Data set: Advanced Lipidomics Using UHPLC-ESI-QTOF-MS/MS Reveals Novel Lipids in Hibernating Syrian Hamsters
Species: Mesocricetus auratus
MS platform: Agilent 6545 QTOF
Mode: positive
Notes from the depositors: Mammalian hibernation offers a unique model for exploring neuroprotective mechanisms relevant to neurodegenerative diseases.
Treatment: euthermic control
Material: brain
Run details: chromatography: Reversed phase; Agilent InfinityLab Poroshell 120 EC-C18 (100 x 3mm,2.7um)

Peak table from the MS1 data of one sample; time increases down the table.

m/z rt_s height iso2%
240.153 535 5.8e2 -
603.508 536 6.1e2 -
523.519 536 5.1e2 -
621.520 536 4.4e3 15
822.600 536 9.0e2 -
164.924 536 7.9e2 -
956.438 537 1.5e3 -
876.496 537 7.5e2 -
586.455 537 6.9e2 -
172.097 537 5.3e2 -
850.494 538 1.8e3 21
730.538 538 1.3e3 -
576.475 538 8.3e2 -
133.086 538 7.1e2 -
794.595 538 6.5e2 -
393.297 538 6.1e2 -
866.486 538 6.0e2 -
251.185 538 5.9e2 -
485.440 538 5.5e2 -
502.292 539 9.4e2 -
489.394 539 6.9e2 -
754.538 540 4.3e3 -
178.123 540 8.6e2 -
129.109 540 6.5e2 -
367.269 540 6.3e2 -
298.346 540 5.6e2 -
300.289 540 5.1e2 -
744.491 541 6.6e2 -
804.263 542 1.3e3 -
845.289 542 1.3e3 71
805.264 542 1.1e3 -
410.324 542 8.8e2 -
810.701 542 8.5e2 -
752.603 542 5.1e2 -
826.642 543 2.4e3 -
941.535 543 1.8e3 -
917.592 543 1.3e3 -
860.587 543 9.8e2 -
847.562 543 9.2e2 -
742.575 543 8.4e2 -
830.637 543 8.2e2 -
850.606 543 6.5e2 -
943.583 543 6.5e2 -
899.547 543 6.4e2 -
684.567 543 5.6e2 -
210.197 543 5.6e2 -
1049.530 543 5.4e2 -
836.595 544 4.8e3 -
861.584 544 2.9e3 -
639.614 544 1.8e3 -
933.587 544 1.3e3 -
857.570 544 1.2e3 -
826.564 544 7.9e2 -
873.546 544 7.6e2 -
652.411 544 6.3e2 -
319.284 544 5.6e2 -
252.124 544 5.2e2 -
775.565 545 2.4e3 -
811.546 545 1.6e3 -
796.578 545 1.6e3 -
806.566 545 1.3e3 -
815.556 545 9.9e2 -
100.113 545 7.5e2 -
1458.085 545 5.5e2 -
842.637 546 4.0e3 19
1462.203 546 1.5e3 45
1484.182 546 1.1e3 44
997.874 546 1.1e3 -
776.063 546 7.5e2 -
890.550 546 5.7e2 -
791.573 546 5.6e2 -
1120.870 546 5.6e2 -
920.557 547 1.6e3 -
849.046 547 1.5e3 -
279.093 547 7.0e2 -
1026.505 547 5.5e2 -
1487.145 548 4.5e3 37
943.526 548 5.5e2 -
902.510 549 2.6e3 -
851.647 549 1.4e3 -
1481.140 549 9.2e2 -
880.522 549 8.2e2 -
1121.855 549 7.9e2 -
923.532 549 7.5e2 -
896.518 549 5.7e2 -
894.536 549 5.3e2 -
814.513 550 3.5e3 42
850.529 550 1.8e3 -
936.551 550 1.4e3 -
1123.337 550 1.1e3 -
746.062 550 1.1e3 -
778.047 550 7.0e2 -
878.534 550 6.8e2 -
1503.118 550 6.3e2 -
796.538 551 2.5e3 -
944.499 551 2.4e3 28
1528.067 551 2.3e3 40
1506.084 551 2.2e3 60
1545.165 551 1.1e3 -
854.532 551 9.6e2 -
921.558 551 9.0e2 -
581.562 551 6.6e2 -
1236.787 551 6.5e2 -
1142.313 551 5.4e2 -
863.554 552 2.3e3 -
808.651 552 1.6e3 -
892.520 552 1.1e3 -
1500.078 552 1.1e3 57
184.073 552 9.3e2 -
857.507 552 7.9e2 -
891.533 552 7.9e2 -
1526.149 552 6.8e2 75
852.655 553 1.9e3 -
869.509 553 6.3e2 -
958.517 553 5.6e2 -
100.113 553 5.6e2 -
742.602 553 5.5e2 -
876.509 554 2.7e3 -
771.616 554 1.1e3 -
815.559 554 7.1e2 -
879.494 554 6.5e2 -
764.547 554 6.0e2 -
1002.551 554 5.7e2 -
964.488 554 5.5e2 -
449.395 554 5.2e2 -
198.993 554 5.1e2 -
828.667 555 1.7e3 -
884.536 555 1.2e3 -
689.558 555 6.9e2 -
272.258 555 5.5e2 -
810.481 555 5.3e2 -
974.510 555 5.3e2 -
798.599 555 5.2e2 -
862.556 556 2.6e3 -
836.497 556 1.3e3 -
982.455 556 1.2e3 -
788.498 556 9.0e2 -
430.292 556 7.5e2 -
396.309 556 6.7e2 -
522.597 556 5.9e2 -
190.942 557 7.8e2 -
872.651 557 7.2e2 -
143.126 557 5.5e2 -
778.609 558 1.2e3 -
437.351 558 1.2e3 -
885.540 558 8.0e2 -
415.273 558 7.8e2 -
421.361 558 7.2e2 -
868.743 558 6.7e2 -
450.341 558 6.3e2 -
338.255 558 5.7e2 -
586.453 558 5.4e2 -
135.044 558 5.3e2 -
178.123 559 9.6e2 -
372.322 559 6.4e2 -
477.369 559 5.8e2 -
770.061 560 2.4e3 -
568.334 560 7.8e2 -
864.035 560 6.7e2 -
770.508 560 5.9e2 -
428.376 560 5.6e2 -
192.138 560 5.3e2 -
964.575 561 8.8e2 -
1568.162 561 7.3e2 -
178.131 561 6.1e2 -
465.388 561 5.4e2 -
1533.105 561 5.3e2 -
938.584 562 1.4e3 -
1516.128 562 1.1e3 45
742.539 562 9.6e2 -
938.513 562 9.1e2 -
914.543 562 7.2e2 -
941.555 562 6.6e2 -
1570.172 562 6.4e2 -
1584.174 562 5.6e2 -
872.556 563 2.0e3 29
602.490 563 2.0e3 -
972.521 563 8.0e2 -
1012.510 563 6.4e2 -
1151.045 563 6.1e2 -
626.340 564 1.2e3 -
843.532 564 1.0e3 -
886.630 564 8.6e2 -
898.552 564 7.9e2 -
971.019 564 6.8e2 -
913.549 564 6.3e2 -
894.545 564 5.8e2 -
566.319 565 2.4e3 -
1346.092 565 1.7e3 36
541.307 565 1.5e3 -
836.543 565 1.5e3 -
1616.158 565 1.3e3 56
886.548 565 9.1e2 -
1149.848 565 6.3e2 -
922.533 565 6.0e2 -
1311.332 565 5.6e2 -
990.504 565 5.2e2 -
928.525 566 2.9e3 -
823.565 566 2.2e3 -
1572.114 566 9.6e2 -
